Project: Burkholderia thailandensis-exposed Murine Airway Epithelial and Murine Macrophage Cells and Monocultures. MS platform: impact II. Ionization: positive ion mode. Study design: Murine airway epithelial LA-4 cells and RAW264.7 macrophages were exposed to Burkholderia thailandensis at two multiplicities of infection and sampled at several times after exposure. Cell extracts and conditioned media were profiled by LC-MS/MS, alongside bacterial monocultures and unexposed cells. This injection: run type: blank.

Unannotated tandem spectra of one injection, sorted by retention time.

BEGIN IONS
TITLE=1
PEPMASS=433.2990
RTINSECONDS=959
164.9860 54
179.0016 100
180.9809 33
194.9964 49
197.0119 23
198.9918 11
210.9915 13
213.0072 16
229.0022 16
433.2986 98
END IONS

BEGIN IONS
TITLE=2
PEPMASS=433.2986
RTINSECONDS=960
164.9858 53
179.0014 98
180.9807 30
194.9963 48
197.0120 23
198.9914 11
210.9917 13
213.0072 16
229.0022 13
433.2985 100
END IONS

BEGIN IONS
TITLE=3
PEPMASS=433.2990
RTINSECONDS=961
164.9857 54
179.0014 99
180.9808 32
194.9963 48
197.0122 22
198.9914 10
210.9916 14
213.0071 15
229.0021 15
433.2983 100
END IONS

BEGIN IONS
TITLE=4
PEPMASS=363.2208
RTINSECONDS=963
179.0016 99
193.0172 100
194.9965 46
197.0120 21
209.0125 38
211.0281 44
213.0078 14
227.0229 25
229.0023 12
363.2206 77
END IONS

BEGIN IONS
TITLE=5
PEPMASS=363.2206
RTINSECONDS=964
179.0015 98
193.0171 100
194.9965 46
197.0123 20
209.0122 34
211.0279 42
213.0072 13
227.0230 25
229.0023 12
363.2201 81
END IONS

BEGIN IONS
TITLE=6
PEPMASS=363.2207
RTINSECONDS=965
179.0017 95
193.0173 100
194.9968 44
197.0123 19
209.0125 34
211.0278 42
213.0077 12
227.0229 24
229.0022 11
363.2203 81
END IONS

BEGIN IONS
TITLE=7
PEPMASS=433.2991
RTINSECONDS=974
164.9859 59
179.0015 100
180.9809 33
194.9965 48
197.0120 18
198.9920 8
210.9915 12
213.0073 12
229.0023 10
433.2980 69
END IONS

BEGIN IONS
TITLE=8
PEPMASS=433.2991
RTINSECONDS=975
164.9858 57
179.0015 100
180.9807 30
194.9963 43
197.0119 19
198.9916 7
210.9914 11
213.0070 11
229.0022 8
433.2979 71
END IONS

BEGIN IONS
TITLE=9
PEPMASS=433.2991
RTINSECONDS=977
164.9859 57
179.0016 100
180.9807 32
194.9964 44
197.0123 19
198.9918 7
210.9914 11
213.0070 12
229.0020 9
433.2983 69
END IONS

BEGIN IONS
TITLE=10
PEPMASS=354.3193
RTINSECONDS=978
75.0268 44
85.0477 35
97.0477 23
99.0633 79
101.0425 41
113.0789 43
295.2827 33
313.2929 80
331.3035 100
354.3192 50
END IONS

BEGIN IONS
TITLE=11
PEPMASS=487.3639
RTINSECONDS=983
77.0058 5
95.0857 6
118.9983 23
137.0090 100
139.0051 8
153.0037 48
155.0191 11
171.0141 16
221.1022 8
239.1137 10
END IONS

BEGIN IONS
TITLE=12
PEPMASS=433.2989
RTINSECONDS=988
164.9860 59
179.0016 100
180.9810 32
194.9966 44
197.0122 19
198.9917 7
210.9917 11
213.0072 11
229.0022 8
433.2983 77
END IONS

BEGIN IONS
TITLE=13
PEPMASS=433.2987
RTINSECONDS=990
164.9860 58
179.0016 100
180.9811 30
194.9967 45
197.0122 19
198.9912 7
210.9915 11
213.0070 12
229.0021 9
433.2986 70
END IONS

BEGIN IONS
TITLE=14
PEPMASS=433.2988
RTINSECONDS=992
164.9861 58
179.0019 100
180.9810 32
194.9968 47
197.0125 19
198.9918 7
210.9916 11
213.0073 11
229.0026 8
433.2985 70
END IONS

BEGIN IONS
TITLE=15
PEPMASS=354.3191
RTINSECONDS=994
75.0268 32
77.0060 26
85.0476 28
99.0631 68
101.0424 38
113.0787 46
295.2822 31
313.2925 76
331.3033 100
354.3185 53
END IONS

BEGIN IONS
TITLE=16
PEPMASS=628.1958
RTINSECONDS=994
73.0473 43
223.0640 75
225.0438 22
266.9991 31
281.0515 33
285.0109 27
299.0632 32
355.0706 45
371.1013 100
445.1203 21
END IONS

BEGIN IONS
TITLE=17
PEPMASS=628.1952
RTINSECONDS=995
73.0475 46
207.0327 19
223.0639 75
225.0434 23
266.9996 28
281.0516 32
285.0101 27
299.0628 30
355.0701 50
371.1010 100
END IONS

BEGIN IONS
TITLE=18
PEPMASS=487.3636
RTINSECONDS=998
81.0708 4
95.0865 5
118.9985 25
137.0092 100
153.0041 49
155.0198 13
171.0145 18
221.1036 7
239.1128 8
487.3619 3
END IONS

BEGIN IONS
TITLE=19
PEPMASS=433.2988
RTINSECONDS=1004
164.9861 58
179.0017 100
180.9810 30
194.9967 44
197.0122 18
198.9918 7
210.9917 11
213.0072 11
229.0016 8
433.2985 73
END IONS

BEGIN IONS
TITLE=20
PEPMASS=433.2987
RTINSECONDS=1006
164.9857 56
179.0012 100
180.9804 30
194.9963 45
197.0119 20
198.9908 7
210.9913 11
213.0069 11
229.0020 7
433.2976 77
END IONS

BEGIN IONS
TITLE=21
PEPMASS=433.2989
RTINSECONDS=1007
164.9860 57
179.0016 100
180.9810 31
194.9967 48
197.0121 19
198.9915 7
210.9915 11
213.0070 11
229.0020 8
433.2985 76
END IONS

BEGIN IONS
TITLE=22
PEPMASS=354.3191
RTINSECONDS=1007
75.0266 24
85.0477 19
99.0632 50
101.0426 29
113.0788 33
117.0739 20
295.2820 29
313.2926 86
331.3029 100
354.3187 51
END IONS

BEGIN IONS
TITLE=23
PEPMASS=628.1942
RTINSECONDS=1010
73.0473 56
121.0141 23
223.0644 69
225.0441 26
266.9994 28
281.0520 33
285.0103 31
299.0623 35
355.0708 45
371.1011 100
END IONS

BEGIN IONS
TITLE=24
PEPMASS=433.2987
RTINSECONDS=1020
164.9858 51
179.0013 94
180.9807 28
194.9962 41
197.0119 20
198.9917 7
210.9908 12
213.0069 11
229.0018 10
433.2981 100
END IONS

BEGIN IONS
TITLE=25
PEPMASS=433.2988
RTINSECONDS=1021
164.9860 55
179.0016 100
180.9810 31
194.9966 44
197.0123 18
198.9911 7
210.9913 10
213.0072 10
229.0023 8
433.2981 73
END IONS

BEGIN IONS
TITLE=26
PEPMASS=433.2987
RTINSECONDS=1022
164.9861 59
179.0018 100
180.9812 32
194.9967 47
197.0123 19
198.9919 7
210.9920 11
213.0072 11
229.0027 8
433.2985 78
END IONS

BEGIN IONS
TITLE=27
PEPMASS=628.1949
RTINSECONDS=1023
73.0474 38
223.0644 69
225.0433 20
266.9996 28
281.0520 33
285.0104 26
299.0625 25
355.0706 46
371.1012 100
445.1198 20
END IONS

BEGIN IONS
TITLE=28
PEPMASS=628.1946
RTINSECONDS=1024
73.0474 38
223.0645 69
225.0438 18
267.0000 30
281.0518 30
285.0104 24
299.0629 26
355.0705 45
371.1015 100
445.1205 19
END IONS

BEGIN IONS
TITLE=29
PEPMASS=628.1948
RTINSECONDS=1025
73.0474 62
207.0329 30
223.0641 82
225.0434 28
266.9993 45
281.0515 47
285.0100 36
299.0620 31
355.0703 56
371.1012 100
END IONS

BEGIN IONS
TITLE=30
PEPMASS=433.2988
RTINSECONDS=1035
164.9861 58
165.9859 9
179.0017 100
180.9810 31
194.9966 48
197.0120 19
210.9918 11
213.0069 10
229.0019 8
433.2986 87
END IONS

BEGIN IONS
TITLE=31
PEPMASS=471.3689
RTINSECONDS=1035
121.0141 34
137.0091 100
153.0042 58
155.0199 18
171.0152 27
181.0003 7
221.1033 34
239.1134 31
434.3009 13
471.3681 75
END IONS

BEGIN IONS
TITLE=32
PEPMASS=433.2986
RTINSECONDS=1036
164.9860 56
165.9862 10
179.0018 100
180.9811 31
194.9966 47
197.0123 19
210.9916 11
213.0073 10
229.0022 7
433.2986 83
END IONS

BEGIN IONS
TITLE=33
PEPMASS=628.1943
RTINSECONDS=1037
73.0473 40
207.0329 18
223.0643 67
266.9994 30
281.0515 31
285.0102 25
299.0623 26
355.0704 47
371.1015 100
445.1198 19
END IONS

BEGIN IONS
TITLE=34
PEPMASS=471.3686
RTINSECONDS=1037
118.9986 22
121.0141 33
137.0093 100
153.0044 58
155.0193 15
171.0150 31
221.1034 33
239.1134 30
434.3013 15
471.3688 73
END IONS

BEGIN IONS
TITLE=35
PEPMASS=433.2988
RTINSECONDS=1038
164.9859 56
165.9859 9
179.0017 100
180.9809 30
194.9965 46
197.0119 19
210.9914 10
213.0073 9
229.0020 7
433.2984 83
END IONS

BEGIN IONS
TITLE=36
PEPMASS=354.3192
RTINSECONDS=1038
77.0062 22
85.0479 19
99.0632 42
101.0425 27
113.0785 32
129.0735 15
295.2818 32
313.2923 78
331.3032 100
354.3186 53
END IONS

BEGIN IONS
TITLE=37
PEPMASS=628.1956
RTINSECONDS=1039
73.0475 82
121.0146 46
207.0333 45
223.0644 100
267.0002 82
281.0522 84
285.0105 44
299.0626 39
355.0711 83
371.1014 73
END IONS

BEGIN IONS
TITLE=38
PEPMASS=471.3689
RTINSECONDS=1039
118.9982 22
121.0141 33
137.0091 100
153.0039 64
155.0194 17
171.0147 29
221.1027 34
239.1131 32
435.2958 14
471.3677 71
END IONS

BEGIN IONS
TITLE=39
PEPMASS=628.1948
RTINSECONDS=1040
73.0473 49
223.0639 76
225.0434 27
266.9995 29
281.0516 33
285.0106 31
299.0622 32
355.0703 51
371.1014 100
445.1209 21
END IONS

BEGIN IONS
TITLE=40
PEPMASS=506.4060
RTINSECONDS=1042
77.0063 5
121.0140 21
137.0090 100
153.0040 60
171.0146 28
221.1030 25
239.1133 22
254.9999 7
471.3676 66
END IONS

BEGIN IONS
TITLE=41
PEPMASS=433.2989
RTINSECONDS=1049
164.9860 56
165.9859 10
179.0016 100
180.9811 31
194.9967 44
197.0120 17
210.9915 10
213.0070 8
229.0021 6
433.2983 87
END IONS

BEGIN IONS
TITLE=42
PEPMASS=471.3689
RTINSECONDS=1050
121.0140 34
137.0092 100
153.0040 57
155.0196 13
171.0147 28
180.9990 8
221.1025 30
239.1137 33
434.3005 11
471.3682 67
END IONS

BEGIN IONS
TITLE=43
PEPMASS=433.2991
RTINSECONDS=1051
164.9859 57
165.9858 10
179.0015 100
180.9808 31
194.9965 45
197.0119 17
210.9915 10
213.0069 9
263.0952 6
433.2985 92
END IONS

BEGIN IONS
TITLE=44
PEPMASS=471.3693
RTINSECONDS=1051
118.9985 23
121.0141 32
137.0089 100
153.0039 59
155.0192 14
171.0146 30
221.1025 30
239.1135 30
435.2980 9
471.3679 67
END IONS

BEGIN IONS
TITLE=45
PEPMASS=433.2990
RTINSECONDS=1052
164.9861 58
165.9862 10
179.0017 100
180.9810 30
194.9965 45
197.0122 18
210.9918 10
213.0073 9
263.0949 6
433.2983 94
END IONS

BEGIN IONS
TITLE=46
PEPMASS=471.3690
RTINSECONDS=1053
118.9984 23
121.0142 33
137.0091 100
153.0041 65
155.0190 17
171.0152 29
221.1026 36
239.1140 37
434.3015 12
471.3685 72
END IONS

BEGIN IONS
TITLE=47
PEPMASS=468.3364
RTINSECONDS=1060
118.9987 5
137.0093 22
164.9859 31
179.0018 71
194.9969 36
197.0124 20
213.0068 14
229.0018 16
249.0797 8
433.2988 100
END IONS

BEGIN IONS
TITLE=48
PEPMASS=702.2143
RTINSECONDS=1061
73.0475 53
223.0643 81
266.9996 37
281.0514 50
285.0107 36
299.0630 43
341.0186 28
355.0703 75
371.1014 100
445.1193 52
END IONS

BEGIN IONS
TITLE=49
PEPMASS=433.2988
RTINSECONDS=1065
164.9860 56
165.9860 9
179.0017 100
180.9809 30
194.9966 43
197.0121 17
210.9914 10
213.0070 8
263.0953 6
433.2984 98
END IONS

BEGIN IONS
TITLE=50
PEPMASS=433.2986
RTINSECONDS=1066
164.9860 56
165.9861 10
179.0017 100
180.9810 29
194.9966 43
197.0122 17
210.9914 10
213.0070 8
263.0954 6
433.2983 98
END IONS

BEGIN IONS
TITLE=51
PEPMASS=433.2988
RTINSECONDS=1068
164.9860 57
165.9859 10
179.0016 100
180.9809 30
194.9965 44
197.0121 17
210.9915 10
213.0069 8
263.0953 6
433.2984 96
END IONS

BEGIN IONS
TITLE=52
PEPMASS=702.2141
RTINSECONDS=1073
73.0474 49
223.0645 72
266.9998 35
281.0518 48
285.0104 34
299.0624 38
341.0193 24
355.0702 68
371.1012 100
445.1200 46
END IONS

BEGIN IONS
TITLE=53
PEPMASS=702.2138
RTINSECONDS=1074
73.0475 52
223.0643 80
266.9997 37
281.0516 47
285.0103 38
297.0832 27
299.0626 44
355.0703 70
371.1020 100
445.1204 48
END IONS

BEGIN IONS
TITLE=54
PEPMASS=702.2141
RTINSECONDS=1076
73.0474 53
223.0644 89
266.9995 34
281.0519 46
285.0105 34
299.0625 40
341.0185 28
355.0702 66
371.1014 100
445.1198 50
END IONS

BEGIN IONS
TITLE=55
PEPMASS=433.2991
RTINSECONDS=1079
164.9859 55
165.9861 9
179.0016 98
180.9810 29
194.9965 42
197.0121 16
210.9916 10
213.0069 8
263.0953 6
433.2990 100
END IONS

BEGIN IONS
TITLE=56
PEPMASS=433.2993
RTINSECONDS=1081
164.9861 54
165.9862 9
179.0018 95
180.9812 28
194.9967 42
197.0123 16
210.9918 9
213.0072 7
263.0956 6
433.2989 100
END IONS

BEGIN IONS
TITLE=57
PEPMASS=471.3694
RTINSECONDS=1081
121.0142 25
137.0092 100
153.0045 61
155.0203 16
165.9853 5
171.0150 30
221.1030 25
239.1135 25
435.2978 16
471.3683 77
END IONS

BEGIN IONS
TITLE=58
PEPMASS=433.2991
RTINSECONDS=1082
164.9862 53
165.9863 9
179.0018 94
180.9813 28
194.9969 41
197.0124 16
210.9919 9
213.0075 7
263.0956 6
433.2988 100
END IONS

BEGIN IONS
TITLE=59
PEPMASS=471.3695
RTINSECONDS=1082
118.9984 21
121.0143 21
137.0092 100
153.0041 60
155.0190 13
171.0140 25
180.9995 9
221.1030 29
239.1139 24
471.3687 69
END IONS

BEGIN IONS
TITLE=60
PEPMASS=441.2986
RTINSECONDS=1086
73.0475 13
161.1361 4
425.1486 11
441.2965 100
END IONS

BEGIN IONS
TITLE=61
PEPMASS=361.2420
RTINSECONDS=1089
73.0477 40
151.0259 5
193.0538 100
209.0485 82
277.1468 26
293.1421 22
361.2404 19
END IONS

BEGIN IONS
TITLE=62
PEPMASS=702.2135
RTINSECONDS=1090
73.0475 48
223.0641 83
266.9995 32
281.0518 44
285.0107 31
297.0826 26
299.0621 39
355.0701 68
371.1010 100
445.1194 47
END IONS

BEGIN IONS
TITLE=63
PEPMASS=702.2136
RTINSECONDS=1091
73.0475 45
223.0643 73
266.9998 33
281.0520 44
285.0107 28
297.0827 26
299.0631 37
355.0705 69
371.1017 100
445.1201 44
END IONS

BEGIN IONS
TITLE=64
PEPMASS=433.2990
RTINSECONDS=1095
164.9860 54
165.9860 9
179.0016 93
180.9809 28
194.9966 41
197.0122 16
210.9916 9
213.0071 8
263.0951 6
433.2984 100
END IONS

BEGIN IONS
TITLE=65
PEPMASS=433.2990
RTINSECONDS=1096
164.9860 54
165.9859 9
179.0016 93
180.9809 28
194.9964 41
197.0120 16
210.9914 9
213.0070 7
263.0955 6
433.2984 100
END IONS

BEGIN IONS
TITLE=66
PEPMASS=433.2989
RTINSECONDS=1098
164.9857 55
165.9859 10
179.0014 96
180.9808 29
194.9963 42
197.0118 16
210.9909 9
213.0068 8
263.0950 6
433.2979 100
END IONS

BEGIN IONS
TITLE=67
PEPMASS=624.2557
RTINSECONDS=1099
73.0475 11
223.0638 19
225.0431 9
293.1423 18
312.3270 32
355.0706 8
371.1013 21
441.1801 12
540.0071 9
622.0281 100
END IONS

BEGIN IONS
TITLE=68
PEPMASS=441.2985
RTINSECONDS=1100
73.0476 14
161.1362 3
285.0117 3
425.1491 10
441.2974 100
END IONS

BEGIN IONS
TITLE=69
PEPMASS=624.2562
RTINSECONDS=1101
73.0472 15
207.0324 12
223.0640 33
293.1424 25
312.3268 34
355.0708 13
371.1013 29
441.1792 15
540.0065 12
622.0284 100
END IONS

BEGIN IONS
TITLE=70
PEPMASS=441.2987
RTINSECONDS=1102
73.0473 14
266.9999 3
285.0084 3
425.1478 16
441.2973 100
END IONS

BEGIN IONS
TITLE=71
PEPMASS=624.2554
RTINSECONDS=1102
73.0475 14
207.0326 13
223.0643 33
225.0439 11
293.1421 25
312.3272 20
355.0708 13
371.1005 31
441.1797 18
622.0287 100
END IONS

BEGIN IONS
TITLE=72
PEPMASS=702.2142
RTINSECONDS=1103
73.0474 48
223.0641 71
266.9996 36
281.0515 45
285.0101 29
299.0625 35
341.0183 28
355.0703 65
371.1015 100
445.1198 46
END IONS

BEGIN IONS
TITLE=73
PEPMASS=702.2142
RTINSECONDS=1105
73.0474 40
223.0641 69
266.9990 35
281.0513 44
285.0103 28
299.0620 33
341.0178 26
355.0702 65
371.1013 100
445.1198 44
END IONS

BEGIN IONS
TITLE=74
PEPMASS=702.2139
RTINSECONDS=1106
73.0474 62
223.0642 85
266.9997 54
281.0518 67
285.0105 34
299.0628 40
341.0185 40
355.0706 82
371.1016 100
445.1202 44
END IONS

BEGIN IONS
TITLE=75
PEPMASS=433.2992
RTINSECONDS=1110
164.9860 54
165.9862 10
179.0017 94
180.9810 29
194.9967 41
197.0121 15
210.9916 9
213.0072 7
263.0953 6
433.2986 100
END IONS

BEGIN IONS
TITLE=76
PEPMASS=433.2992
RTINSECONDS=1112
164.9859 48
165.9860 8
179.0016 91
180.9808 24
194.9965 37
197.0121 14
210.9916 8
213.0071 7
263.0954 6
433.2984 100
END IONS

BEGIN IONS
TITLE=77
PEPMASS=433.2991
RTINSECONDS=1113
164.9859 57
165.9860 9
179.0016 100
180.9809 30
194.9964 44
197.0118 17
210.9915 10
213.0069 9
263.0956 7
433.2987 99
END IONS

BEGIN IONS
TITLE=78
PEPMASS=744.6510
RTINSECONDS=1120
127.1488 4
147.0665 2
149.0241 15
275.1646 4
281.0515 3
299.0629 3
326.3422 100
327.3456 22
419.3156 9
END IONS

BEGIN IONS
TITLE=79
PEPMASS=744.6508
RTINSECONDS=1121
73.0478 4
127.1491 4
149.0238 15
275.1653 4
281.0513 6
299.0626 4
326.3424 100
327.3456 22
419.3164 8
504.1083 3
END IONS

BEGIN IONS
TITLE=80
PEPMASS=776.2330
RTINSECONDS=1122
73.0473 47
223.0642 63
267.0001 38
281.0519 50
299.0630 41
326.3424 100
341.0188 31
355.0703 89
371.1015 92
445.1193 38
END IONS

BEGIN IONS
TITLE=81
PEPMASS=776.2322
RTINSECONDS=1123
73.0474 48
223.0642 62
266.9999 31
281.0516 48
285.0101 29
299.0621 35
326.3421 82
355.0700 85
371.1017 100
445.1202 42
END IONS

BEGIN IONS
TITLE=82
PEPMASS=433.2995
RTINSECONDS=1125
164.9860 53
165.9862 10
179.0017 91
180.9811 27
194.9966 40
197.0121 15
210.9916 8
213.0072 6
263.0951 6
433.2985 100
END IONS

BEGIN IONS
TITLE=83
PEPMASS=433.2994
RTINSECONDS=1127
164.9859 51
165.9859 9
179.0016 87
180.9809 26
194.9966 38
195.9967 6
197.0120 14
210.9916 8
213.0069 7
433.2983 100
END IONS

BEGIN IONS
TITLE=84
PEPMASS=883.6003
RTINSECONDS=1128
129.1101 12
147.1210 7
179.0014 16
194.9959 8
249.0803 9
263.0957 9
281.1057 9
433.2987 100
577.3948 28
721.4916 10
END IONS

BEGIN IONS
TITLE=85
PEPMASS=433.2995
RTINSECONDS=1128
164.9860 53
165.9861 9
179.0017 88
180.9809 26
194.9966 38
197.0120 14
210.9914 8
213.0070 6
263.0952 7
433.2987 100
END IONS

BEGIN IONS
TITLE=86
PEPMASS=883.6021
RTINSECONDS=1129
129.1102 11
179.0017 14
194.9962 7
249.0798 10
263.0956 9
281.1068 7
393.1760 7
433.2985 100
577.3936 25
721.4910 10
END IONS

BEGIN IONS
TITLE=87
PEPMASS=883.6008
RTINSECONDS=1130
129.1101 9
179.0017 14
194.9961 6
249.0801 9
263.0949 8
281.1060 7
393.1768 6
433.2987 100
577.3943 26
721.4915 11
END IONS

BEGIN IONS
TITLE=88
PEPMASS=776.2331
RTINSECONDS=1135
73.0475 35
223.0640 63
266.9993 34
281.0516 52
285.0103 28
299.0620 41
341.0181 30
355.0703 93
371.1019 100
445.1204 38
END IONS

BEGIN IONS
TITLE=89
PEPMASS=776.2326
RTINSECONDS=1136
73.0474 57
223.0642 64
266.9995 44
281.0515 64
285.0106 32
299.0623 45
341.0183 35
355.0703 100
371.1017 82
445.1191 31
END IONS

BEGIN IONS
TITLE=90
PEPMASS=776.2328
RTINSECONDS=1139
73.0475 43
223.0646 63
266.9999 34
281.0516 51
285.0104 32
299.0628 44
355.0703 90
359.0293 33
371.1016 100
445.1200 42
END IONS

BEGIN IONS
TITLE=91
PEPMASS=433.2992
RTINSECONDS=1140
164.9861 50
165.9862 9
179.0018 85
180.9810 26
194.9966 36
197.0123 13
210.9918 8
213.0071 6
263.0955 6
433.2988 100
END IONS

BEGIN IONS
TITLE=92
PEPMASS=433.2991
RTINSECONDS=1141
164.9860 52
165.9863 9
179.0017 91
180.9810 27
194.9967 38
197.0123 15
210.9916 8
213.0072 7
263.0952 6
433.2985 100
END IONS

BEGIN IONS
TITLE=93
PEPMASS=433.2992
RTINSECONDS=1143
164.9860 53
165.9862 9
179.0017 93
180.9810 27
194.9966 41
195.9969 7
197.0122 16
210.9917 9
213.0070 7
433.2986 100
END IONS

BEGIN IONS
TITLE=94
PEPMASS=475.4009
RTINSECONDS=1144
121.0143 100
137.0090 59
153.0041 24
171.0146 12
183.0137 4
223.1192 3
457.3899 14
475.4007 18
END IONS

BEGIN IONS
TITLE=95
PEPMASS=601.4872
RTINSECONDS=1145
164.9861 47
179.0018 100
180.9809 25
194.9966 54
197.0123 34
210.9926 18
213.0071 19
214.9874 10
229.0018 21
601.4855 100
END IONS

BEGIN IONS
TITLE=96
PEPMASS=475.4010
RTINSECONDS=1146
121.0144 100
137.0094 55
153.0043 26
171.0150 11
179.0007 3
205.1074 4
457.3894 12
475.3984 19
END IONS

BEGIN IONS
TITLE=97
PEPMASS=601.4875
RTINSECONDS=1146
164.9857 46
179.0018 100
180.9815 28
194.9969 51
197.0126 29
210.9919 17
213.0069 19
214.9864 8
229.0023 18
601.4852 82
END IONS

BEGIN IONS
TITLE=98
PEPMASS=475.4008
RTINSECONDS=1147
118.9984 9
121.0142 100
137.0091 62
153.0043 26
171.0145 12
205.1080 6
457.3890 14
475.4004 19
END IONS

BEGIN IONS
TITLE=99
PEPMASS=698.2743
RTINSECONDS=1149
73.0475 68
223.0645 84
225.0441 32
281.0519 43
285.0105 33
293.1430 97
299.0625 33
355.0715 58
371.1020 100
441.1799 84
END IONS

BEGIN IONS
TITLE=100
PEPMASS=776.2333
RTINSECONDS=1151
73.0475 42
223.0642 56
266.9998 44
281.0515 63
285.0102 23
299.0626 35
341.0182 43
355.0704 100
371.1014 81
445.1200 33
END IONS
